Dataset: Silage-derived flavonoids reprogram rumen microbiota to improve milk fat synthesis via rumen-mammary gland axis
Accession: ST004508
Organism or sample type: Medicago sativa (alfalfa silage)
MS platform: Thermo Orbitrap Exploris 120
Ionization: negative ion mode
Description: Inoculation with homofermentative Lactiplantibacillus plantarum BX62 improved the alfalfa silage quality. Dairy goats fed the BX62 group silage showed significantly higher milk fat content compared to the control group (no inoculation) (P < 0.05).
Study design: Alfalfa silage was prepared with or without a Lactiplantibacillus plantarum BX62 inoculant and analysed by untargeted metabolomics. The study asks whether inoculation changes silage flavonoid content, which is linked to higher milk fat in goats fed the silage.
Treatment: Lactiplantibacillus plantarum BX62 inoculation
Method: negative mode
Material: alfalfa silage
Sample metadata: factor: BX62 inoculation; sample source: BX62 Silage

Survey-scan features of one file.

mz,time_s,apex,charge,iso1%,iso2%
1057.4976,264,6.5e6,2,100,-
397.2576,264,4.1e6,1,24,-
506.2418,264,3.1e6,2,57,-
373.1488,264,2.0e6,-,-,-
1023.5109,264,1.6e6,-,-,-
586.2425,264,1.2e6,2,82,-
941.4567,265,2.5e6,-,-,-
243.1953,265,2.0e6,-,-,-
353.1587,265,1.5e6,-,-,-
976.5096,265,1.2e6,2,92,-
351.2287,265,7.6e6,1,21,33
501.3200,265,6.2e6,1,33,-
233.1536,265,3.8e6,1,18,-
350.2315,265,2.6e6,-,-,-
528.7387,265,2.4e6,2,48,-
378.2477,265,2.2e6,-,-,-
247.1693,265,1.7e6,-,-,-
364.2473,265,1.2e6,-,-,-
414.2739,265,1.1e6,-,-,-
631.5125,265,1.1e6,-,-,-
579.2506,266,1.0e6,-,-,-
306.2056,266,2.6e6,1,21,-
609.4698,266,2.3e6,1,37,-
327.1719,267,5.3e6,1,21,32
215.1641,267,4.2e6,1,14,-
733.3499,267,3.3e6,1,43,-
1044.5009,267,1.6e6,-,-,-
607.4555,267,1.4e6,-,-,-
480.1972,267,1.3e6,-,-,-
583.3985,267,1.1e6,-,-,-
456.2737,267,3.9e6,1,38,-
458.2896,267,3.2e6,-,-,-
535.3982,267,2.4e6,1,37,-
394.2580,267,2.3e6,1,34,-
1011.5201,267,2.2e6,1,53,-
405.2244,267,1.4e6,-,-,-
378.1872,267,1.3e6,-,-,-
131.0707,267,1.2e6,-,-,-
511.3543,267,1.0e6,-,-,-
356.2060,267,3.2e6,1,24,-
426.3206,267,3.0e6,1,28,-
337.2371,267,2.5e6,1,26,-
639.4445,267,1.3e6,-,-,-
359.2053,267,1.2e6,-,-,-
473.2737,267,1.2e6,-,-,-
537.3415,267,1.2e6,-,-,-
515.2503,267,1.1e6,1,41,-
565.4451,267,1.0e6,-,-,-
609.4111,268,8.2e6,1,46,15
383.2419,268,6.7e6,1,21,-
393.1355,268,3.9e6,1,29,-
447.2369,268,2.8e6,-,-,-
73.3035,268,2.7e6,-,-,-
339.2525,268,2.4e6,-,-,-
733.8534,268,2.4e6,2,61,-
266.1503,268,1.9e6,-,-,-
623.2481,268,1.7e6,1,40,-
487.2883,268,1.6e6,-,-,-
449.2530,268,1.5e6,-,-,-
353.2312,268,1.4e6,-,-,-
377.1584,268,9.9e5,-,-,-
381.2259,268,2.9e6,1,26,-
351.1685,268,1.5e6,1,29,-
433.2341,268,1.1e6,-,-,-
353.2688,268,1.0e6,-,-,-
375.2131,269,3.5e6,1,24,-
601.4082,269,2.0e6,1,30,-
411.2735,269,1.6e6,-,-,-
133.0136,269,1.2e6,-,-,-
559.3244,269,1.1e6,1,41,-
171.1017,269,1.1e6,-,-,-
393.1202,269,9.7e5,-,-,-
625.4075,269,2.3e6,1,34,-
382.2947,269,1.8e6,-,-,-
372.2013,269,1.1e6,-,-,-
459.2930,269,1.0e6,-,-,-
619.4191,269,3.8e6,1,36,-
564.2488,269,1.7e6,2,59,-
331.2467,269,1.7e6,-,-,-
379.2476,269,1.0e6,-,-,-
409.1872,269,9.9e5,-,-,-
765.4398,270,6.7e6,1,43,15
117.0188,270,4.1e6,-,-,-
405.2628,270,3.7e6,1,24,-
87.0083,270,3.6e6,-,-,-
279.1954,270,1.3e6,-,-,-
223.1328,270,1.2e6,-,-,-
387.2731,270,1.1e6,-,-,-
463.1964,270,1.1e6,-,-,-
183.1382,270,1.8e6,-,-,-
357.2634,270,1.7e6,-,-,-
1089.6682,270,1.3e6,1,73,-
399.2374,270,1.1e6,-,-,-
341.1954,270,1.0e6,-,-,-
448.2376,270,3.1e6,2,49,-
355.2473,270,3.1e6,1,24,-
281.2113,270,2.1e6,-,-,-
897.4821,270,2.0e6,1,58,-
409.2692,270,1.7e6,1,21,-
88.3842,270,1.7e6,-,-,-
271.1903,270,1.0e6,-,-,-
141.0160,271,1.6e6,-,-,-
464.2353,271,1.0e6,-,-,-
189.2511,271,2.5e6,-,-,-
407.2552,271,9.5e5,-,-,-
521.2660,272,4.5e6,2,64,-
88.3845,272,2.6e6,-,-,-
831.4276,272,2.0e6,1,47,39
393.2264,272,1.6e6,-,-,-
88.4960,272,9.8e5,-,-,-
171.1382,272,7.2e6,1,10,-
460.3059,272,1.6e6,-,-,-
1037.5278,273,4.8e6,1,64,27
463.2317,273,3.5e6,-,-,-
297.1514,273,2.6e6,-,-,-
635.4137,273,1.9e6,1,43,-
605.4393,273,1.4e6,-,-,-
390.2627,273,1.4e6,1,36,-
1043.5488,273,1.1e6,1,70,-
597.4349,273,9.8e5,1,42,-
1091.6839,273,3.4e6,1,68,24
611.4864,273,2.1e6,1,35,-
408.2371,273,1.6e6,1,31,-
489.3040,273,1.6e6,1,52,24
475.2887,273,1.2e6,-,-,-
613.4424,274,4.6e6,1,35,-
479.1935,274,4.4e6,-,-,-
185.1173,274,4.4e6,1,10,-
1055.5393,274,2.4e6,2,84,-
358.2218,274,2.1e6,1,20,-
73.8074,274,2.1e6,-,-,-
563.2491,274,1.9e6,-,-,-
810.4330,274,1.7e6,-,-,-
424.2681,274,1.5e6,1,24,-
385.2576,274,5.7e6,1,23,-
352.2473,274,2.8e6,1,26,-
377.2293,274,2.3e6,-,-,-
413.2892,274,1.6e6,-,-,-
366.2633,274,1.4e6,1,28,-
600.7417,274,1.0e6,-,-,-
283.2267,274,3.5e6,1,20,-
241.1799,274,2.0e6,-,-,-
1103.5143,275,3.4e6,1,63,50
399.2733,275,1.8e6,1,36,-
881.4129,275,1.6e6,1,66,-
809.4292,275,3.2e6,-,-,-
590.4479,275,3.5e6,-,-,-
645.3617,275,1.8e6,1,36,-
221.1536,275,1.1e6,-,-,-
341.2686,275,1.0e6,-,-,-
405.2628,276,2.0e6,1,34,-
579.2940,276,1.3e6,1,30,-
396.2722,276,2.5e6,1,27,-
362.2446,276,2.1e6,1,33,30
233.0842,276,1.6e6,-,-,-
395.2409,277,3.6e6,1,27,-
444.2579,277,2.3e6,1,26,-
199.1328,277,1.1e6,-,-,-
417.2394,277,5.0e6,1,27,33
909.4815,277,3.5e6,1,52,-
401.2887,277,3.1e6,1,15,-
277.2157,277,2.9e6,1,27,-
925.5157,277,1.6e6,1,60,20
432.2947,277,1.2e6,-,-,-
607.4553,278,5.7e6,1,42,-
347.1975,278,5.4e6,1,20,30
404.2782,278,3.1e6,1,24,-
269.2107,278,2.6e6,1,17,-
605.4399,278,1.6e6,1,45,-
367.2468,278,1.5e6,1,32,-
386.2893,278,1.3e6,-,-,-
372.2732,278,1.0e6,-,-,-
383.2789,278,2.8e6,1,20,-
567.4604,278,2.3e6,1,36,-
557.4394,278,1.1e6,1,27,-
283.2630,278,3.4e6,-,-,-
419.2548,278,1.1e6,1,31,-
395.2778,279,4.8e6,1,22,-
250.1438,279,2.6e6,1,16,-
469.2900,279,1.8e6,1,32,-
299.2209,279,1.4e6,-,-,-
359.1771,279,9.6e5,-,-,-
423.0723,279,3.5e6,1,36,52
141.0160,279,1.5e6,-,-,-
527.2296,279,1.1e6,-,-,-
165.0400,280,7.2e6,1,4,-
395.1090,280,3.0e6,-,-,-
434.2217,280,1.0e6,-,-,-
975.4677,280,3.0e6,1,50,46
942.5046,280,1.2e6,-,-,-
435.2498,280,1.4e6,-,-,-
197.1538,280,1.2e6,-,-,-
609.4700,280,1.1e6,-,-,-
403.2505,281,6.0e6,1,22,-
379.2456,281,3.3e6,-,-,-
422.2898,281,2.5e6,-,-,-
621.2322,281,1.9e6,1,44,-
465.3209,281,1.2e6,-,-,-
523.3619,281,1.6e6,1,37,-
459.2732,281,1.3e6,-,-,-
339.1987,281,1.3e6,-,-,-
983.7275,281,1.0e6,1,67,-
521.3452,281,1.0e6,-,-,-
321.2418,281,8.3e6,1,25,-
360.2368,281,3.9e6,1,25,-
621.4342,281,3.1e6,1,40,-
331.0435,281,2.1e6,-,-,-
569.4755,281,2.1e6,1,36,-
623.4495,281,1.9e6,-,-,-
600.2397,281,1.8e6,-,-,-
693.3462,281,1.7e6,1,44,-
191.0188,281,1.7e6,-,-,-
415.1630,281,1.6e6,1,39,-
319.2258,281,1.4e6,-,-,-
515.2509,281,1.3e6,-,-,-
279.2316,281,1.1e6,-,-,-
507.3299,281,1.0e6,-,-,-
98.7853,281,9.6e5,-,-,-
387.2731,282,7.9e6,1,31,-
301.0341,282,4.5e6,-,-,-
941.5000,282,4.5e6,-,-,-
74.3113,282,3.9e6,-,-,-
619.4187,282,3.2e6,-,-,-
477.3052,282,2.0e6,-,-,-
442.2616,282,1.9e6,-,-,-
675.3356,282,1.7e6,1,45,-
355.1999,282,1.3e6,-,-,-
337.2369,282,1.2e6,-,-,-
74.3099,282,1.2e6,-,-,-
411.1315,282,1.0e6,-,-,-
429.1420,282,9.8e5,-,-,-
185.1538,282,7.6e6,1,12,-
275.1999,282,3.4e6,-,-,-
481.3038,282,2.5e6,1,23,-
491.3192,282,2.4e6,1,36,-
507.3675,282,1.8e6,1,39,-
379.2832,282,1.8e6,-,-,-
519.3303,282,1.1e6,-,-,-
476.2760,282,1.0e6,-,-,-
850.7470,282,9.7e5,-,-,-
285.2064,283,1.7e6,-,-,-
370.2578,283,1.5e6,-,-,-
588.4743,283,1.4e6,1,42,49
637.4291,283,1.4e6,-,-,-
185.1172,283,1.3e6,-,-,-
903.4873,283,4.7e6,1,57,20
415.3049,283,1.6e6,-,-,-
194.9049,283,1.4e6,-,-,-
656.3525,283,1.3e6,-,-,-
392.2779,283,1.1e6,-,-,-
640.5128,283,4.0e6,1,37,-
397.2576,284,7.3e6,1,20,-
411.2847,284,5.3e6,1,26,-
460.3049,284,3.1e6,1,33,-
438.2630,284,2.5e6,1,36,-
654.5290,284,1.7e6,1,41,-
380.2356,284,1.6e6,-,-,-
342.2635,284,1.0e6,-,-,-
465.2473,284,1.0e6,-,-,-
378.2397,284,5.5e6,-,-,-
392.2556,284,3.8e6,1,23,35
368.2786,284,2.8e6,-,-,-
405.2584,284,2.2e6,-,-,-
444.2860,284,2.2e6,1,38,33
641.2152,284,1.7e6,1,46,37
369.2629,285,2.3e6,-,-,-
419.2748,285,1.8e6,1,21,-
583.4920,285,1.4e6,1,35,-
508.2349,285,1.3e6,1,36,-
471.3060,285,3.3e6,1,29,-
618.5075,285,1.6e6,1,49,-
466.2787,285,1.5e6,-,-,-
668.2334,285,1.3e6,1,43,-
335.1488,285,1.1e6,-,-,-
392.2911,285,1.0e6,-,-,-
921.4818,285,2.5e6,1,55,-
481.2093,285,1.8e6,-,-,-
383.2537,285,1.4e6,-,-,-
299.2211,285,1.2e6,-,-,-
343.2837,285,1.2e6,-,-,-
403.3045,285,9.6e5,-,-,-
380.2786,286,7.7e6,1,25,-
422.2661,286,4.2e6,1,24,31
449.2851,286,1.9e6,1,25,-
410.2889,286,9.9e5,-,-,-
365.2316,286,6.2e6,1,24,-
779.4193,286,1.8e6,1,45,-
349.2133,286,1.4e6,1,25,39
647.3775,286,1.4e6,1,33,-
517.3878,286,1.3e6,1,39,-
456.2739,286,1.3e6,1,33,-
354.2633,287,7.8e6,1,22,-
443.2784,287,2.1e6,-,-,-
634.5027,287,9.6e5,-,-,-
809.4302,287,2.8e6,1,49,-
445.3669,287,1.9e6,-,-,-
637.4773,287,1.9e6,1,45,-
186.1127,287,1.7e6,-,-,-
461.2888,287,1.6e6,1,25,-
410.2530,288,1.8e6,1,24,-
446.3714,288,1.0e6,-,-,-
616.2532,288,1.5e6,2,70,-
601.4082,288,1.1e6,-,-,-
426.2842,289,3.9e6,1,26,-
610.4582,289,3.8e6,1,40,34
362.2682,289,3.7e6,1,24,11
323.2579,289,2.6e6,1,20,-
398.2452,289,2.0e6,1,27,38
793.4363,289,2.0e6,1,46,-
399.2928,289,1.9e6,-,-,-
481.1364,289,1.4e6,-,-,-
253.1061,289,1.4e6,-,-,-
75.2620,289,1.2e6,-,-,-
401.2447,289,1.1e6,-,-,-
694.3237,289,1.0e6,1,38,36
301.1647,289,3.6e6,1,18,-
361.1856,289,2.9e6,1,20,-
321.2420,289,1.4e6,1,25,-
841.4840,290,4.6e6,1,51,44
805.5072,290,2.0e6,1,46,-
865.5307,290,1.3e6,1,53,-
374.2450,290,1.2e6,-,-,-
311.2577,290,1.7e6,1,27,-
398.2894,290,7.5e6,-,-,-
603.4243,290,5.2e6,1,39,-
291.1955,290,2.3e6,-,-,-
459.3062,290,1.9e6,-,-,-
505.3514,290,1.4e6,1,40,-
639.4016,290,1.2e6,-,-,-
432.2875,290,1.1e6,-,-,-
404.2560,290,1.1e6,-,-,-
387.2289,291,7.7e6,1,21,29
269.2110,291,2.7e6,1,16,-
551.4296,291,2.6e6,1,34,-
619.2539,291,1.6e6,1,41,-
335.2156,291,1.0e6,-,-,-
333.2184,291,3.7e6,-,-,-
483.3211,291,2.1e6,1,30,-
468.2945,291,1.9e6,1,34,-
663.3722,291,1.3e6,1,51,-
699.3331,291,1.2e6,1,60,-
381.2612,291,1.0e6,-,-,-
505.2896,291,9.9e5,-,-,-
597.5076,292,4.9e6,1,43,-
449.3253,292,2.3e6,1,46,-
475.3043,292,1.5e6,-,-,-
478.2712,292,9.6e5,-,-,-
399.1827,292,5.3e6,1,28,-
75.2622,292,3.4e6,-,-,-
103.0032,292,3.0e6,-,-,-
510.2506,292,2.6e6,1,43,-
621.5048,292,2.1e6,1,39,-
447.2740,292,2.0e6,1,30,-
825.4254,292,1.6e6,1,60,-
75.3737,292,1.1e6,-,-,-
389.2891,293,5.1e6,1,25,-
527.2145,293,3.7e6,-,-,-
445.2943,293,2.9e6,-,-,-
265.0739,293,2.8e6,-,-,-
655.3495,293,2.7e6,-,-,-
571.4918,293,1.8e6,1,20,-
74.8153,293,1.2e6,-,-,-
493.3348,293,1.2e6,-,-,-
821.6580,293,1.1e6,1,64,-
446.3021,293,6.7e6,1,29,34
847.4969,293,6.3e6,1,66,21
362.2539,293,2.9e6,1,22,-
165.0400,293,2.6e6,-,-,-
240.0576,293,2.3e6,-,-,-
224.0262,293,1.9e6,-,-,-
241.0555,293,1.5e6,-,-,-
524.1098,293,1.5e6,1,53,-
389.1798,293,1.3e6,-,-,-
985.7432,293,1.2e6,1,75,-
511.3987,293,9.8e5,1,39,-
473.3212,293,5.5e6,1,27,-
251.0946,293,2.9e6,1,11,-
795.4133,293,2.9e6,1,51,16
279.1949,293,2.1e6,-,-,-
1095.4721,293,2.1e6,1,69,30
551.1457,293,1.6e6,-,-,-
501.0850,293,1.4e6,1,37,-
225.0243,293,1.3e6,-,-,-
583.2092,293,1.1e6,1,40,42
761.3794,293,1.1e6,1,68,-
547.2326,294,5.9e6,1,38,9
367.2470,294,4.3e6,1,25,-
229.1797,294,1.8e6,-,-,-
399.2731,294,1.4e6,-,-,-
528.2175,294,9.5e5,-,-,-
376.2607,294,2.2e6,-,-,-
417.2628,294,1.5e6,1,33,-
225.1849,295,4.3e6,1,17,-
622.5389,295,2.2e6,1,37,-
269.2110,295,3.2e6,1,16,-
385.2691,295,2.6e6,1,20,-
363.2523,295,2.2e6,1,28,-
480.3080,295,1.8e6,1,36,30
406.2711,295,1.6e6,1,23,33
412.3051,295,1.4e6,-,-,-
